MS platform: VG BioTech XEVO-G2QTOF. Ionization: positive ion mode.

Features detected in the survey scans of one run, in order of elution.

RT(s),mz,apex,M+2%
655,622.264,1.3e2,-
655,177.058,1.3e2,-
655,415.281,4.7e2,-
655,465.376,3.4e2,-
655,422.383,3.1e2,-
655,333.299,3.0e2,-
655,654.450,2.8e2,-
655,591.396,2.8e2,-
655,635.414,2.8e2,-
655,411.213,2.4e2,-
655,109.101,2.3e2,-
655,433.141,2.2e2,-
655,547.350,2.1e2,-
655,622.284,1.9e2,-
655,321.213,1.6e2,-
655,702.549,1.5e2,-
656,377.327,7.5e2,-
656,149.024,6.9e2,-
656,421.354,5.0e2,-
656,249.258,4.6e2,-
656,279.231,4.4e2,-
656,438.375,2.7e2,-
656,371.256,2.5e2,-
656,548.364,2.4e2,-
656,111.116,2.2e2,-
656,611.250,2.1e2,-
656,241.217,2.1e2,-
656,251.187,2.0e2,-
656,279.155,2.0e2,-
656,227.202,2.0e2,-
656,265.261,1.7e2,-
656,235.202,1.3e2,-
656,627.662,6.2e2,-
656,255.232,4.6e2,-
656,570.460,3.9e2,-
656,153.126,3.6e2,-
656,128.104,3.3e2,-
656,591.381,3.0e2,-
656,391.281,2.8e2,-
656,373.257,2.7e2,-
656,293.209,1.4e2,-
656,123.118,1.4e2,-
657,503.337,6.3e2,-
657,110.020,4.0e2,-
657,297.241,3.5e2,-
657,195.128,2.3e2,-
657,658.509,2.1e2,-
657,223.991,2.0e2,-
657,415.299,1.8e2,-
657,237.222,1.5e2,-
657,723.491,1.3e2,-
658,149.021,6.5e2,-
658,459.309,6.4e2,-
658,355.071,3.5e2,-
658,391.292,2.7e2,-
658,170.094,1.9e2,-
658,378.328,1.8e2,-
659,526.430,3.9e2,-
659,655.285,3.4e2,-
659,235.136,1.7e2,-
659,124.088,1.7e2,-
659,191.143,1.4e2,-
659,199.207,1.4e2,-
659,702.534,1.3e2,-
659,624.260,1.2e2,-
660,371.262,2.5e2,-
660,482.415,2.5e2,-
660,142.098,2.1e2,-
660,195.119,2.1e2,-
660,525.222,2.1e2,-
660,136.021,1.8e2,-
660,279.164,1.4e2,-
662,621.266,5.8e2,-
662,356.350,4.3e2,-
662,226.173,3.7e2,-
662,184.134,2.2e2,-
662,268.084,1.7e2,-
662,282.248,1.5e2,-
663,171.149,4.8e2,-
663,254.153,1.9e2,-
663,693.191,1.8e2,-
664,267.266,7.7e2,-
664,626.274,7.4e2,-
664,102.129,5.8e2,-
664,245.118,2.9e2,-
664,235.182,2.6e2,-
664,265.248,2.0e2,-
665,200.164,3.5e2,-
665,683.307,2.6e2,-
665,627.290,1.9e2,-
665,100.075,1.8e2,-
665,199.173,1.6e2,-
666,284.335,1.9e2,-
666,636.241,1.7e2,-
667,647.225,6.3e2,-
667,1229.551,5.6e2,-
667,151.095,1.8e2,-
667,153.126,1.6e2,-
667,187.129,1.5e2,-
670,625.281,5.7e2,-
670,685.253,3.8e2,-
670,273.130,3.3e2,-
670,281.246,3.1e2,-
670,198.151,1.8e2,-
671,657.250,6.1e2,-
671,597.284,3.3e2,-
671,651.241,1.9e2,-
671,652.243,1.5e2,-
674,655.271,2.1e2,-
674,191.959,2.0e2,-
674,146.980,4.9e2,-
674,640.297,4.0e2,-
674,385.272,1.9e2,-
674,171.143,1.3e2,-
675,226.181,7.9e2,-
675,202.178,4.1e2,-
675,649.431,2.0e2,-
675,251.188,1.9e2,-
675,584.474,1.5e2,-
675,121.066,1.3e2,-
677,143.123,3.5e2,-
677,207.159,2.9e2,-
677,170.097,2.4e2,-
677,233.080,1.9e2,-
677,565.141,1.3e2,-
678,384.348,7.8e2,-
678,339.341,5.1e2,-
678,240.156,4.4e2,-
678,354.410,4.0e2,-
678,339.353,2.5e2,-
679,622.288,5.3e2,-
679,198.146,2.9e2,-
679,184.985,2.4e2,-
679,212.129,1.4e2,-
679,189.960,1.4e2,-
680,661.245,6.1e2,-
680,202.181,3.7e2,-
680,140.105,2.1e2,-
680,283.268,1.6e2,-
680,251.182,1.5e2,-
680,626.660,1.2e2,-
681,525.226,6.1e2,-
681,153.138,4.2e2,-
681,254.153,2.7e2,-
681,349.179,2.3e2,-
681,541.231,2.2e2,-
681,234.968,2.2e2,-
681,242.285,2.1e2,-
681,169.085,1.2e2,-
682,112.086,3.0e2,-
682,236.963,2.4e2,-
682,351.196,2.4e2,-
682,526.221,1.6e2,-
682,130.158,4.5e2,-
682,184.133,4.5e2,-
682,282.221,2.2e2,-
682,353.212,1.5e2,-
683,638.275,4.9e2,-
683,656.271,2.1e2,-
686,541.208,1.6e2,-
686,367.184,1.6e2,-
687,638.312,5.0e2,-
687,610.180,1.8e2,-
687,231.105,2.0e2,-
687,234.958,1.8e2,-
687,353.208,1.6e2,-
687,129.110,1.5e2,-
688,310.310,7.1e2,-
688,525.238,3.8e2,-
688,242.280,2.2e2,-
688,347.188,1.3e2,-
689,593.271,5.2e2,-
689,200.125,1.6e2,-
689,331.155,1.6e2,-
689,140.104,1.5e2,-
689,524.350,1.4e2,-
689,507.214,1.3e2,-
690,501.846,5.3e2,-
690,335.198,3.7e2,-
690,143.129,2.3e2,-
690,985.618,2.2e2,-
690,136.019,1.5e2,-
690,556.327,1.3e2,-
691,534.321,6.5e2,-
691,512.808,4.7e2,-
691,942.596,3.6e2,-
691,1029.670,3.5e2,-
691,541.225,2.1e2,-
691,920.688,1.9e2,-
691,339.345,1.6e2,-
691,876.675,1.6e2,-
691,833.653,1.5e2,-
691,279.095,1.4e2,-
691,284.289,1.3e2,-
693,766.527,6.3e2,-
693,854.553,4.9e2,-
693,876.654,3.2e2,-
693,986.664,1.8e2,-
693,140.108,1.4e2,-
694,512.298,7.0e2,-
694,656.533,5.7e2,-
694,767.514,4.6e2,-
694,700.564,3.5e2,-
694,254.154,3.0e2,-
694,479.830,2.8e2,-
694,745.587,2.1e2,-
694,124.082,1.3e2,-
695,788.612,5.1e2,-
695,811.541,3.4e2,-
695,480.325,2.9e2,-
695,701.544,2.3e2,-
695,590.401,2.2e2,-
695,613.509,1.9e2,-
695,347.182,1.4e2,-
696,854.568,7.8e2,-
696,524.452,4.4e2,-
696,480.420,4.3e2,-
696,565.138,1.8e2,-
696,569.477,1.4e2,-
697,810.555,5.4e2,-
697,143.125,3.7e2,-
697,591.411,3.0e2,-
697,832.644,2.0e2,-
697,187.124,1.8e2,-
697,399.192,1.7e2,-
697,468.268,1.4e2,-
698,413.300,6.1e2,-
698,184.133,3.0e2,-
698,635.428,2.8e2,-
698,236.963,2.2e2,-
698,254.159,2.0e2,-
698,547.370,1.9e2,-
699,810.525,3.9e2,-
699,171.148,3.6e2,-
699,525.216,2.9e2,-
699,363.157,2.2e2,-
699,525.456,1.4e2,-
700,234.961,3.2e2,-
700,246.118,1.9e2,-
700,136.023,1.8e2,-
701,225.168,6.9e2,-
701,419.309,4.7e2,-
701,365.170,2.8e2,-
701,485.328,2.1e2,-
701,352.203,1.4e2,-
701,397.158,1.4e2,-
701,142.099,1.3e2,-
701,331.158,1.3e2,-
702,335.195,4.5e2,-
702,353.211,3.1e2,-
702,233.076,3.0e2,-
702,351.183,2.5e2,-
702,429.248,2.5e2,-
702,170.093,2.2e2,-
702,942.640,2.0e2,-
702,409.182,1.9e2,-
702,321.132,1.3e2,-
702,158.117,6.6e2,-
702,809.525,5.9e2,-
702,124.086,3.8e2,-
702,607.283,3.3e2,-
702,607.306,3.1e2,-
702,545.377,2.9e2,-
702,251.185,1.8e2,-
702,701.414,1.8e2,-
702,347.189,1.7e2,-
702,612.496,1.4e2,-
702,458.280,1.3e2,-
702,788.594,1.3e2,-
703,240.160,5.7e2,-
703,130.154,2.7e2,-
703,369.202,2.1e2,-
703,634.442,1.6e2,-
703,281.293,1.3e2,-
703,129.063,1.3e2,-
703,425.157,2.6e2,-
703,526.227,2.3e2,-
703,399.199,1.9e2,-
703,383.175,1.9e2,-
703,191.959,1.8e2,-
703,767.526,1.4e2,-
704,897.584,3.1e2,-
704,593.276,3.0e2,-
704,200.164,2.5e2,-
704,170.098,1.7e2,-
704,122.925,1.5e2,-
704,385.199,1.5e2,-
704,413.157,1.4e2,-
704,187.128,1.4e2,-
705,457.271,5.1e2,-
705,146.979,3.7e2,-
705,419.324,2.8e2,-
705,187.124,2.0e2,-
705,206.886,1.6e2,-
705,409.164,1.5e2,-
705,334.050,1.5e2,-
705,565.147,1.5e2,-
705,347.173,1.2e2,-
705,351.193,3.0e2,-
705,335.204,2.7e2,-
705,637.401,2.6e2,-
705,184.133,2.0e2,-
705,427.173,1.4e2,-
706,240.157,5.0e2,-
706,124.087,3.9e2,-
706,111.020,2.8e2,-
706,200.127,2.7e2,-
706,277.103,2.2e2,-
706,136.020,1.6e2,-
706,429.237,2.5e2,-
708,354.411,4.6e2,-
708,112.087,2.6e2,-
708,381.168,2.4e2,-
708,182.980,1.4e2,-
708,142.094,1.4e2,-
709,153.136,3.0e2,-
709,471.288,2.5e2,-
709,189.962,1.7e2,-
709,145.986,1.3e2,-
709,321.133,1.3e2,-
709,526.233,1.2e2,-
710,349.179,5.4e2,-
710,231.099,4.7e2,-
710,182.188,2.6e2,-
710,122.922,2.3e2,-
710,331.146,2.0e2,-
710,391.288,1.7e2,-
710,171.149,4.9e2,-
710,236.143,2.0e2,-
710,184.139,1.8e2,-
710,102.073,1.5e2,-
711,255.156,1.5e2,-
711,813.492,3.7e2,-
711,353.207,3.3e2,-
711,354.400,2.5e2,-
711,207.154,2.1e2,-
711,721.490,1.8e2,-
711,337.199,1.4e2,-
712,234.958,3.0e2,-
712,184.129,2.5e2,-
712,135.080,1.9e2,-
712,279.094,1.8e2,-
712,242.280,1.7e2,-
712,379.148,1.5e2,-
712,441.262,1.5e2,-
712,129.064,1.3e2,-
713,153.138,4.6e2,-
713,236.964,2.2e2,-
713,765.509,1.8e2,-
713,525.217,1.6e2,-
714,593.279,1.5e2,-
714,200.158,1.4e2,-
714,254.154,3.8e2,-
714,235.135,1.8e2,-
714,284.328,1.6e2,-
714,321.323,1.3e2,-
715,526.317,5.9e2,-
715,1013.664,2.4e2,-
715,236.141,2.2e2,-
715,381.169,2.1e2,-
715,363.150,1.9e2,-
717,925.589,2.3e2,-
717,504.305,7.5e2,-
717,548.334,5.5e2,-
717,969.637,3.5e2,-
717,504.813,3.1e2,-
717,537.867,1.9e2,-
718,526.323,7.7e2,-
718,970.634,3.6e2,-
718,482.288,3.2e2,-
718,504.800,2.1e2,-
718,275.119,1.9e2,-
718,279.097,1.7e2,-
718,515.844,1.6e2,-
718,337.217,1.6e2,-
718,1013.699,1.6e2,-
718,86.079,1.6e2,-
718,860.668,1.3e2,-
718,379.153,1.3e2,-
719,158.116,4.1e2,-
719,794.565,2.9e2,-
719,143.126,2.7e2,-
719,236.955,1.2e2,-
719,926.641,3.7e2,-
719,970.658,3.5e2,-
719,121.064,3.5e2,-
719,516.864,1.2e2,-
720,493.843,2.9e2,-
720,210.148,2.1e2,-
720,182.191,1.8e2,-
720,234.971,1.8e2,-
720,706.479,1.7e2,-
721,925.617,7.4e2,29
721,504.310,5.7e2,-
721,882.587,3.3e2,-
721,793.516,2.8e2,-
721,772.618,2.7e2,-
721,275.124,2.1e2,-
721,251.185,2.0e2,-
721,707.488,1.7e2,-
